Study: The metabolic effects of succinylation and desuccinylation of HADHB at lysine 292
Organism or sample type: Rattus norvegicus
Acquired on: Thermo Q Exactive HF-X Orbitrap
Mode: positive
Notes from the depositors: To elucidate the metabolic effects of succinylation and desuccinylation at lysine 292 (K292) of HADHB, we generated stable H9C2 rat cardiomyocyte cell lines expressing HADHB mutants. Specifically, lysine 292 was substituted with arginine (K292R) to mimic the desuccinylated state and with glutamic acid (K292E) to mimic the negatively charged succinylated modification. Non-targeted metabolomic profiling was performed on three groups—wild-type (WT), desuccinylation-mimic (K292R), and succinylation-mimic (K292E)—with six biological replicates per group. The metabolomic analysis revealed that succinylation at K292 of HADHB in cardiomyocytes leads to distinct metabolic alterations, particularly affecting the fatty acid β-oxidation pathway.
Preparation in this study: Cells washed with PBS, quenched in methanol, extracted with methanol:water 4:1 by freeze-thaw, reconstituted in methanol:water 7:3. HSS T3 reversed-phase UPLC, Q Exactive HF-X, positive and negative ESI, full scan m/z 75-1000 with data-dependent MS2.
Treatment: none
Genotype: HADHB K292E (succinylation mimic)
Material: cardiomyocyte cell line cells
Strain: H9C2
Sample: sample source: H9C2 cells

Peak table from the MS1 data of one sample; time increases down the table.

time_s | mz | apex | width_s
40 | 183.0625 | 3.5e6 | 7
40 | 111.0530 | 3.2e6 | 5
40 | 204.9683 | 3.0e6 | 4
40 | 237.1464 | 2.7e6 | 8
40 | 197.0780 | 2.6e6 | 7
40 | 309.2043 | 2.1e6 | 9
40 | 209.1145 | 1.9e6 | 5
41 | 215.2230 | 2.8e6 | 3
41 | 147.1620 | 2.5e6 | 6
41 | 155.0789 | 2.2e6 | 4
42 | 178.0085 | 7.4e6 | 2
42 | 166.9343 | 4.2e6 | 2
42 | 304.9104 | 9.4e6 | 2
42 | 202.9035 | 7.2e6 | 2
42 | 304.8277 | 7.2e6 | 2
43 | 374.7790 | 9.8e6 | 7
43 | 432.7420 | 8.1e6 | 6
43 | 228.0369 | 7.5e6 | 5
43 | 576.6324 | 7.5e6 | 14
43 | 436.7367 | 6.9e6 | 7
43 | 378.7770 | 6.4e6 | 8
43 | 518.6712 | 5.7e6 | 5
43 | 472.6945 | 5.5e6 | 13
43 | 284.8420 | 5.2e6 | 3
43 | 354.7794 | 4.9e6 | 12
43 | 460.7143 | 4.8e6 | 7
43 | 178.9453 | 4.4e6 | 16
43 | 285.9963 | 4.1e6 | 16
43 | 414.7342 | 3.8e6 | 13
43 | 636.5863 | 3.2e6 | 14
43 | 276.8356 | 3.1e6 | 13
43 | 494.6920 | 2.6e6 | 6
43 | 334.7943 | 2.3e6 | 13
43 | 287.9930 | 2.3e6 | 7
43 | 266.0108 | 2.1e6 | 4
43 | 534.6487 | 2.1e6 | 6
44 | 692.5513 | 6.7e6 | 14
44 | 746.5245 | 5.5e6 | 13
44 | 868.4176 | 3.6e6 | 4
44 | 766.4903 | 2.9e6 | 13
44 | 882.4060 | 2.4e6 | 3
44 | 660.5364 | 2.2e6 | 4
44 | 452.7095 | 1.7e6 | 13
45 | 494.6486 | 9.7e6 | 5
45 | 562.5851 | 9.7e6 | 4
45 | 620.5401 | 7.3e6 | 4
45 | 680.5053 | 7.1e6 | 4
45 | 722.4851 | 6.0e6 | 4
45 | 786.4305 | 5.8e6 | 3
45 | 684.4961 | 5.4e6 | 4
45 | 626.5329 | 5.4e6 | 4
45 | 568.5785 | 5.1e6 | 4
45 | 646.5741 | 4.7e6 | 7
45 | 181.9296 | 4.7e6 | 14
45 | 720.4892 | 4.7e6 | 4
45 | 202.8567 | 4.6e6 | 7
45 | 502.6332 | 4.5e6 | 4
45 | 452.6599 | 3.7e6 | 5
45 | 114.8935 | 3.6e6 | 6
45 | 320.7698 | 3.5e6 | 5
45 | 580.5595 | 3.5e6 | 3
45 | 764.4899 | 3.4e6 | 7
45 | 900.3603 | 3.4e6 | 4
45 | 763.5157 | 3.1e6 | 4
45 | 554.5999 | 3.1e6 | 4
45 | 765.5127 | 3.1e6 | 3
45 | 767.5051 | 3.0e6 | 4
45 | 522.6004 | 2.8e6 | 4
45 | 702.5416 | 2.8e6 | 6
45 | 464.6424 | 2.6e6 | 3
45 | 761.5144 | 2.5e6 | 3
45 | 406.6828 | 2.5e6 | 4
45 | 902.3507 | 2.5e6 | 4
45 | 824.4499 | 2.4e6 | 5
45 | 404.6860 | 2.3e6 | 4
45 | 940.3639 | 2.2e6 | 4
45 | 394.7019 | 2.1e6 | 4
45 | 618.5479 | 2.0e6 | 4
45 | 520.6054 | 1.9e6 | 3
45 | 942.3638 | 1.6e6 | 3
45 | 688.5622 | 9.9e6 | 14
45 | 662.5293 | 9.8e6 | 4
45 | 508.6261 | 9.7e6 | 5
45 | 566.5818 | 9.6e6 | 4
45 | 154.8802 | 9.3e6 | 9
45 | 624.5359 | 8.7e6 | 5
45 | 668.5160 | 8.7e6 | 5
45 | 798.4101 | 8.7e6 | 4
45 | 444.6721 | 8.6e6 | 5
45 | 392.7059 | 8.1e6 | 6
45 | 216.8333 | 7.9e6 | 6
45 | 277.0627 | 7.5e6 | 4
45 | 800.4101 | 7.5e6 | 4
45 | 682.5016 | 7.3e6 | 4
45 | 378.7300 | 6.8e6 | 4
45 | 796.4161 | 6.7e6 | 4
45 | 778.4493 | 6.4e6 | 4
45 | 334.7477 | 6.3e6 | 5
45 | 724.4814 | 6.2e6 | 4
45 | 704.5352 | 5.2e6 | 13
